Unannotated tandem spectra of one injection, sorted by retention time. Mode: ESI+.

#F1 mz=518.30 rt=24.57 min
Mass,Relative
518.44,34
503.94,16
501.16,89
500.18,100
499.53,18
490.16,27
488.27,9
482.35,19
481.15,24
460.79,16
456.45,17
455.21,16
451.32,9
434.22,11
430.69,9
420.25,10
394.73,17
386.16,51
384.88,25
357.94,18
354.86,22
335.35,21
316.07,10
291.98,16
267.13,11
241.58,8
237.03,9
227.83,19

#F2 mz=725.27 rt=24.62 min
Mass,Relative
715.79,35
711.24,16
707.01,100
697.33,48
696.28,21
680.16,43
661.06,37
639.90,67
638.35,20
635.22,28
623.35,17
594.06,18
586.49,15
572.27,11
565.17,16
563.84,17
562.19,16
508.10,16
457.23,15
445.99,24
441.76,20
421.67,63
404.97,14
402.06,52
316.09,24
290.86,26
271.99,49
216.39,17

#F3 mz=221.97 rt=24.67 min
Mass,Relative
220.34,5
207.05,10
203.92,13
194.27,9
190.68,6
177.04,4
175.29,13
163.56,6
136.63,100
135.27,14
128.09,6
127.02,8
119.88,11
104.86,17
63.72,18

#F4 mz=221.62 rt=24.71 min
Mass,Relative
207.97,5
207.16,17
204.82,9
203.01,80
193.96,38
193.01,42
192.00,15
187.69,12
180.56,33
177.93,38
163.52,24
161.79,6
161.03,30
159.17,9
152.46,8
136.78,100
127.64,12
104.74,59
103.92,6
90.43,28
80.82,10
72.83,7
63.84,9
63.13,8

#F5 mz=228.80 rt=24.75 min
Mass,Relative
210.82,100
209.67,7
204.39,18
200.81,21
193.01,13
186.57,13
146.91,54
146.25,4
140.93,8
128.78,31

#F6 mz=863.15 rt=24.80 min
Mass,Relative
861.16,18
844.35,37
834.16,11
830.77,100
821.49,41
817.28,15
816.30,20
811.93,18
799.95,43
796.03,14
788.20,18
777.14,15
773.17,10
766.47,24
760.93,12
760.33,12
746.91,11
714.95,11
708.05,17
692.36,10
679.09,24
649.62,11
610.24,25
605.38,15
594.08,19
578.24,19
555.38,37
420.91,18

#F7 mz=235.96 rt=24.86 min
Mass,Relative
236.13,18
217.85,71
207.89,14
194.32,5
190.79,4
189.97,43
189.05,20
178.94,30
165.86,100
136.05,8
134.94,10
97.80,11

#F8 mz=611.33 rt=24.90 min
Mass,Relative
593.08,49
592.34,59
583.19,17
579.11,12
576.82,41
575.05,100
569.14,34
565.15,46
556.25,68
551.41,59
537.29,40
536.13,53
509.38,73
497.08,83
485.19,8
480.35,17
461.13,71
423.07,12
408.48,27
406.04,25
404.02,33
384.14,20
382.69,7
382.02,17
345.87,37
338.12,17
288.16,17
219.10,11

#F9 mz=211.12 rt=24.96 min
Mass,Relative
210.97,14
209.38,10
196.71,4
194.08,19
192.94,53
192.18,6
182.97,100
182.07,33
174.90,9
166.92,12
165.99,13
165.00,4
155.85,10
154.95,24
151.23,4
146.76,6
138.07,16
126.97,16
85.96,59
69.92,32

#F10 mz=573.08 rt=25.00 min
Mass,Relative
573.45,37
561.69,31
555.09,44
554.27,100
544.00,45
542.07,59
541.17,26
529.51,78
528.14,87
526.17,33
520.84,51
514.00,53
491.18,41
486.46,28
484.22,28
471.96,41
462.31,73
461.18,55
457.78,32
428.18,60
404.52,71
386.13,37
369.65,38
321.12,35
314.68,39
290.62,27
286.87,39
281.63,33

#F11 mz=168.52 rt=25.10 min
Mass,Relative
152.95,9
152.24,8
150.88,63
149.89,29
145.54,28
144.62,74
141.11,52
140.41,16
139.44,46
126.92,6
124.63,29
123.08,100
113.22,9
109.06,23
99.05,33
85.86,6
84.56,61
80.93,19
57.00,16

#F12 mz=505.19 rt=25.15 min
Mass,Relative
505.45,100
495.93,33
486.97,56
485.65,57
476.77,74
475.81,25
471.24,22
464.20,38
459.30,21
448.18,32
447.06,40
441.09,26
434.69,18
420.11,32
391.95,19
391.08,19
376.00,31
371.81,29
340.07,26
336.83,27
326.44,30
310.20,19
302.16,21
291.83,22
265.83,26
263.34,23
252.13,25
209.08,17

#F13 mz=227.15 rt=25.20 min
Mass,Relative
199.04,100
182.01,66
154.01,8
85.92,18

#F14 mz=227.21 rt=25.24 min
Mass,Relative
209.03,6
199.04,100
181.96,62
154.05,7
86.00,21

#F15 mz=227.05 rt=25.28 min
Mass,Relative
199.07,100
181.97,68
154.13,6
85.97,15

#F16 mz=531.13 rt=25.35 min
Mass,Relative
531.29,11
513.16,18
512.15,37
506.10,7
504.38,14
503.18,38
487.82,12
484.51,14
481.97,8
472.10,16
466.89,11
465.51,6
446.07,19
444.10,6
433.06,6
429.35,12
420.66,11
413.08,8
411.67,16
381.38,6
355.54,9
350.26,8
315.06,6
300.33,10
277.06,100
258.20,6
246.70,6
207.02,5

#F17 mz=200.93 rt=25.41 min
Mass,Relative
182.56,59
181.30,4
171.85,7
158.94,8
158.11,9
154.79,6
146.91,13
146.27,10
136.99,4
128.76,100
127.78,7
110.75,10

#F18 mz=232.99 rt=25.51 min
Mass,Relative
233.38,36
229.44,15
220.05,7
218.02,15
216.01,5
214.92,100
214.09,72
212.41,12
205.15,32
203.99,7
190.02,10
189.01,6
185.09,7
176.78,11
175.89,5
173.39,27
157.80,7
153.53,8
148.02,6
125.06,7
121.24,9

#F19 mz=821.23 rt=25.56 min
Mass,Relative
821.33,36
803.33,77
802.32,39
795.32,17
788.30,35
784.29,18
776.90,29
771.77,20
763.32,25
761.89,34
759.05,26
752.89,31
734.40,20
720.42,35
712.20,32
688.25,68
685.22,60
676.32,23
632.24,27
622.17,19
605.38,35
589.99,100
584.36,49
551.52,36
537.50,14
522.64,32
453.27,38
315.41,16

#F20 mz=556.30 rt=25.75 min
Mass,Relative
551.83,19
539.22,24
538.20,75
537.16,100
527.66,42
525.12,21
520.04,23
512.37,85
511.43,21
501.08,23
499.04,19
484.38,22
480.80,19
478.70,23
473.30,36
468.46,18
459.22,34
433.10,20
419.84,18
416.12,36
391.18,26
387.78,26
356.19,71
352.80,48
333.16,22
317.80,34
269.94,20
245.73,37

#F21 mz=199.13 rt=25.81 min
Mass,Relative
180.91,100
170.06,5
162.91,17
138.73,10

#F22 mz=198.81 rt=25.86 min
Mass,Relative
199.03,24
195.17,7
189.13,5
182.26,5
181.43,6
180.80,100
175.21,9
174.49,7
170.96,28
168.93,8
157.72,8
156.86,10
143.01,4
136.10,8
128.89,7
112.84,6
83.10,10
57.71,6

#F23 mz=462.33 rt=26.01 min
Mass,Relative
462.23,51
451.80,12
450.23,19
445.25,22
444.27,100
434.37,21
426.35,23
420.04,12
415.98,11
407.19,14
405.71,25
402.31,10
395.45,19
386.31,8
376.17,19
350.47,26
347.83,13
345.24,12
342.16,11
331.09,29
318.13,12
298.17,9
292.11,11
287.44,12
248.12,9
245.49,9
222.95,8
209.11,18

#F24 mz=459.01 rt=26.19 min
Mass,Relative
459.16,60
441.05,100
440.25,76
430.11,10
426.96,20
423.31,10
422.21,16
419.99,13
418.27,17
415.37,22
413.14,70
360.23,61
354.27,21
340.26,14
330.14,9
327.16,26
326.10,32
324.99,17
315.17,10
300.70,25
276.70,30
275.17,24
271.23,14
252.71,32
239.34,20
227.07,19
221.12,16
218.00,12

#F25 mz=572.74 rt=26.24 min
Mass,Relative
572.71,96
570.85,28
563.63,25
555.37,61
554.20,100
552.10,23
545.18,20
542.43,12
535.78,41
522.02,41
516.01,30
511.06,21
503.70,16
499.44,19
484.83,14
474.81,33
452.39,53
411.21,33
377.88,17
360.34,32
324.23,19
311.16,24
309.99,14
291.90,12
290.07,41
281.83,15
265.71,19
238.68,23

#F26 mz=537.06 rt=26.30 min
Mass,Relative
537.05,100
521.16,14
519.81,32
519.19,61
518.42,49
509.31,30
507.09,19
500.67,18
495.09,36
493.15,27
492.34,21
489.89,28
473.73,52
459.10,21
447.21,14
442.37,22
436.99,19
432.24,17
424.80,32
419.44,24
407.79,21
392.17,21
360.95,25
352.96,15
335.83,19
275.83,34
273.98,40
239.94,14

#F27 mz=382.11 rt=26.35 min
Mass,Relative
382.13,95
366.20,21
364.98,23
364.13,69
362.97,66
354.11,100
353.26,15
351.20,20
339.43,26
338.30,29
337.16,76
335.80,25
326.16,21
324.22,14
322.19,34
312.95,22
296.03,15
295.27,22
280.85,15
279.63,17
271.04,24
255.23,16
254.07,37
253.17,17
252.15,24
224.81,14
222.90,15
205.15,25

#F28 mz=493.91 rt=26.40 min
Mass,Relative
494.08,19
476.30,53
475.26,100
471.59,23
466.30,23
465.20,76
462.57,18
461.15,34
452.19,20
450.69,40
447.99,15
442.16,19
434.36,15
433.38,19
429.77,16
425.79,23
423.27,38
388.68,18
364.16,13
299.43,13
285.46,20
279.96,18
278.21,23
257.88,19
248.28,16
245.15,17
242.49,18
201.12,13

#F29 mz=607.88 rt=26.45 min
Mass,Relative
608.08,100
590.03,47
589.16,70
575.04,18
570.91,25
565.10,4
561.78,8
559.82,4
552.48,35
549.16,33
535.22,29
531.95,24
520.30,39
502.99,33
495.12,4
494.07,5
473.87,17
460.24,36
446.56,15
431.93,82
430.25,67
425.13,4
409.89,46
280.86,34
244.00,18

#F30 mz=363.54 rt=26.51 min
Mass,Relative
346.06,100
345.23,42
336.26,9
335.10,9
331.03,15
323.64,20
322.30,14
320.91,12
320.17,17
319.06,14
317.99,22
315.09,13
306.12,9
305.16,17
302.98,9
301.12,13
293.19,16
288.44,17
264.96,9
262.05,16
258.44,23
237.76,10
236.88,12
233.08,13
201.84,18
194.58,17
153.81,49
136.25,9

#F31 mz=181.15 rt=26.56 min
Mass,Relative
181.06,13
166.84,11
163.01,81
161.64,6
154.28,4
153.00,100
145.05,9
138.98,18
137.48,9
136.43,5
134.92,44
124.96,9
122.99,61
121.97,5
121.03,9
108.97,13
106.80,11

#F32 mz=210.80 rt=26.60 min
Mass,Relative
194.15,14
192.92,100
182.97,75
181.90,6
175.01,6
165.04,8
157.08,8
154.89,7
138.07,5
107.15,5
85.89,15
69.97,19

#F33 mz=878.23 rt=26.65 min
Mass,Relative
859.35,78
846.11,29
833.34,49
819.95,56
818.20,23
808.72,64
789.44,44
783.86,19
778.60,100
764.91,33
752.75,18
733.65,33
720.33,20
716.42,19
702.11,28
677.06,54
653.65,60
646.96,26
641.78,42
619.69,33
617.88,28
606.95,20
598.18,66
590.74,34
572.39,33
565.32,20
556.87,39
510.52,42

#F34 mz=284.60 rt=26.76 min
Mass,Relative
277.21,19
273.85,29
270.88,15
268.22,8
267.05,8
266.23,100
262.31,8
260.41,9
256.97,54
255.60,17
253.29,8
243.08,28
239.99,21
239.05,27
234.73,8
229.03,10
226.53,19
222.12,12
220.28,17
206.11,21
199.13,10
195.31,13
183.97,14
178.00,7
170.17,10
146.23,9
140.85,18
132.23,9

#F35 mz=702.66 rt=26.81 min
Mass,Relative
702.74,100
685.29,19
684.39,52
674.86,49
672.97,37
658.89,54
657.64,56
643.23,52
638.35,36
613.95,17
601.22,17
599.29,31
586.32,19
576.51,15
574.62,74
571.82,22
570.08,36
569.17,31
540.35,28
528.86,55
518.05,78
504.91,35
417.85,19
386.32,15
382.15,23
325.93,47
322.13,23
309.00,30

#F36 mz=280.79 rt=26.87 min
Mass,Relative
276.67,33
266.96,21
263.03,85
262.17,38
259.77,43
253.28,47
252.21,100
251.30,17
245.25,19
243.87,45
238.77,35
237.90,32
236.14,32
235.01,23
234.03,17
231.69,39
230.14,16
224.03,17
223.00,30
213.28,25
194.69,58
186.49,25
184.93,86
172.74,21
164.07,24
149.98,26
122.83,17
98.94,20

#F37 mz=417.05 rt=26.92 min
Mass,Relative
417.25,69
398.34,52
388.54,26
387.09,23
384.25,12
383.62,12
373.09,100
370.26,13
368.30,32
359.73,23
357.50,22
356.03,11
352.96,14
352.07,12
346.77,45
345.68,96
344.74,33
343.94,35
341.92,15
328.18,23
321.10,18
313.04,20
310.10,40
300.90,15
285.50,12
272.92,15
251.06,13
204.21,19

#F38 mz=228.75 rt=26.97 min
Mass,Relative
211.78,6
211.05,100
210.41,37
204.67,18
201.11,31
200.10,21
199.03,7
193.24,8
191.80,6
187.05,15
186.41,15
185.04,7
182.92,7
181.32,7
172.77,6
171.87,4
170.50,4
169.21,7
153.92,5
149.20,11
146.69,67
140.82,5
128.72,71

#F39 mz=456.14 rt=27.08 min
Mass,Relative
448.97,42
442.54,21
439.35,95
438.26,100
437.06,45
436.30,24
428.18,30
427.29,12
426.31,20
423.55,34
408.14,18
391.03,19
369.77,17
356.06,25
352.31,13
346.05,13
341.09,11
337.09,18
335.95,20
320.77,14
312.25,18
307.43,28
295.25,15
284.10,16
265.09,14
261.46,29
257.83,50
190.75,18

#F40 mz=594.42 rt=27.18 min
Mass,Relative
594.38,100
576.10,62
566.45,8
565.46,27
562.28,84
550.01,46
538.23,20
525.92,6
520.38,6
514.58,5
508.13,21
501.78,6
497.02,15
479.31,13
478.40,33
466.19,32
464.11,12
460.35,7
455.09,21
445.52,10
430.55,25
417.99,23
406.18,11
371.56,18
369.90,7
333.09,23
271.89,17
269.52,7

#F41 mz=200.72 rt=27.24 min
Mass,Relative
201.04,13
192.84,9
189.83,6
182.98,57
182.06,6
181.37,4
179.16,4
176.53,54
174.49,7
158.86,30
156.01,4
152.34,5
146.77,40
142.89,6
128.80,100
127.81,7
110.90,15

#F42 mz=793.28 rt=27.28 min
Mass,Relative
793.46,66
783.22,11
775.20,34
774.19,14
764.56,52
758.09,14
756.05,37
748.30,11
747.51,100
738.22,14
736.62,19
735.06,18
734.24,24
688.36,23
663.29,14
661.55,35
660.38,27
652.72,10
638.87,10
591.00,10
579.28,28
567.09,13
558.09,23
540.36,16
528.16,11
503.17,18
481.71,62
394.12,10

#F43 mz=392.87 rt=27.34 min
Mass,Relative
382.55,16
375.16,100
374.06,44
364.40,39
361.05,18
356.40,20
352.62,28
349.15,14
346.95,62
345.04,51
341.30,15
333.36,27
331.23,20
324.61,34
313.73,20
312.77,21
296.96,21
292.02,19
289.62,30
281.18,17
274.12,19
263.09,16
261.24,16
249.88,19
238.16,17
182.27,16
152.96,20
135.11,28

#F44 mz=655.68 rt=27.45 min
Mass,Relative
655.58,32
637.21,100
635.72,32
632.41,52
627.95,100
624.96,33
623.05,54
612.26,31
611.23,88
595.99,37
580.72,26
571.91,31
569.46,29
542.32,36
534.29,42
525.06,24
503.96,21
502.36,69
482.48,40
444.88,34
443.19,34
429.44,23
428.17,37
394.15,44
380.79,46
374.13,23
346.97,26
339.27,22

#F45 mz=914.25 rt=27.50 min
Mass,Relative
913.89,87
896.39,95
895.15,66
887.66,40
881.37,53
856.36,86
855.05,52
854.38,46
853.08,100
852.12,92
847.23,38
829.43,36
807.84,43
785.82,33
768.16,56
759.85,41
753.00,52
747.56,65
741.24,37
708.40,58
704.06,59
702.12,53
695.49,57
683.74,33
680.89,64
598.08,35
528.53,49
354.19,54

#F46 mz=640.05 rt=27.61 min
Mass,Relative
623.23,57
622.33,52
621.37,77
612.18,71
596.20,65
582.15,47
579.86,51
566.62,97
555.40,19
543.55,17
540.24,68
539.11,29
526.84,33
520.26,37
510.10,31
508.79,28
506.11,59
505.28,100
496.26,54
473.38,18
437.20,18
435.10,64
369.30,32
332.94,31
285.46,39
270.70,41
260.07,22
215.42,26

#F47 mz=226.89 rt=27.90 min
Mass,Relative
227.16,23
220.50,12
210.03,4
208.86,100
199.14,6
198.06,6
194.72,4
191.23,4
185.08,8
181.13,13
175.21,5
172.10,4
171.05,7
168.91,12
168.00,7
158.80,35
156.25,6
133.87,4
116.82,4
100.06,13
90.88,6
85.83,10

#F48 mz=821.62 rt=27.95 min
Mass,Relative
821.93,47
804.38,49
803.29,37
787.99,19
776.87,39
765.40,45
762.71,21
752.55,25
748.84,19
732.37,47
731.41,33
709.16,22
684.87,100
683.74,39
665.05,27
645.52,19
638.79,48
629.28,20
613.39,21
545.67,37
537.05,22
511.31,26
506.49,30
485.73,26
436.26,27
408.67,35
404.19,46
318.17,44

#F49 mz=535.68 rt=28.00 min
Mass,Relative
518.22,53
517.33,100
508.18,47
507.14,21
503.99,21
499.03,18
491.93,18
478.59,35
468.22,20
466.51,41
462.15,18
454.88,14
450.18,24
449.07,12
434.89,35
432.61,10
418.82,11
404.57,14
392.30,14
390.90,17
382.98,11
380.67,23
372.26,27
341.38,12
337.19,18
335.33,30
334.73,10
298.90,16

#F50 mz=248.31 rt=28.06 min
Mass,Relative
248.20,92
240.17,13
238.16,23
233.34,45
231.16,63
230.02,57
229.42,19
228.00,23
225.79,47
224.79,79
221.34,10
220.73,27
219.82,18
218.96,12
217.79,17
216.21,21
205.90,34
205.12,27
202.09,100
193.22,15
189.04,32
178.17,16
161.10,14
128.02,23
125.96,11
123.06,11
120.13,13
107.22,18

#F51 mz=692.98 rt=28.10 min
Mass,Relative
685.29,15
684.41,19
675.28,69
674.45,76
673.75,19
667.23,25
665.31,15
664.30,23
662.57,20
661.13,17
656.16,26
635.22,53
633.40,47
628.96,15
619.05,38
612.85,44
580.22,15
578.28,21
560.28,56
556.79,37
500.28,100
481.96,27
435.25,19
412.14,40
405.01,27
381.92,15
335.17,46
282.79,56

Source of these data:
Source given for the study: lichen-associated bacterial communities
Instrument: Ion trap LC/MS Thermo
Study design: Extracts of bacteria associated with lichens were profiled by LC-MS in positive mode. The design has no explicit treatment groups; each run is a different isolate or community.
Preparation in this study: Bacterial extracts analysed by LC-MS on a Thermo ion trap instrument in positive ionisation mode.
Method: positive mode, ion trap LC-MS
Data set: lichen-associated bacterial communities extracts positive mode
